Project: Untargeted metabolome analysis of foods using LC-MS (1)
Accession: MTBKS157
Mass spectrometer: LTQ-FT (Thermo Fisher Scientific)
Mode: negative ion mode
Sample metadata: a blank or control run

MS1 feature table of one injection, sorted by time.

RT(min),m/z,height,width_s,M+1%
24.30,552.420,9.5e2,45,-
24.34,424.928,5.6e2,39,-
24.38,613.780,1.0e3,16,-
24.38,394.579,7.2e2,18,-
24.38,552.402,6.8e2,33,-
24.38,424.935,6.7e2,27,-
24.38,1104.791,5.2e2,27,-
24.43,613.767,1.4e3,8,-
24.43,552.394,9.1e2,16,-
24.43,460.331,5.8e2,10,-
24.56,789.171,9.8e2,47,-
24.56,394.597,5.7e2,13,-
24.61,613.798,1.5e3,28,-
24.61,424.939,7.3e2,23,-
24.65,394.586,6.1e2,20,-
24.69,690.511,1.4e3,13,-
24.69,552.411,1.0e3,53,-
24.73,920.680,6.2e2,20,-
24.73,1104.813,6.1e2,19,-
24.86,690.498,1.2e3,20,-
24.86,424.923,8.3e2,23,-
24.90,1348.941,5.9e2,34,-
24.99,613.813,1.5e3,18,-
24.99,789.181,1.1e3,33,-
24.99,552.433,9.1e2,16,-
24.99,394.595,6.9e2,34,-
25.03,690.535,1.5e3,25,-
25.03,424.953,7.9e2,28,-
25.03,1381.035,7.5e2,18,-
25.15,789.169,1.0e3,25,-
25.19,502.206,5.1e2,25,-
25.23,460.359,5.7e2,27,-
25.27,613.805,1.4e3,22,-
25.27,552.426,9.2e2,22,-
25.32,690.521,1.4e3,30,-
25.44,789.159,1.1e3,36,-
25.48,394.583,8.1e2,39,-
25.48,552.410,7.7e2,32,-
25.52,789.133,1.0e3,14,-
25.52,424.922,6.2e2,15,-
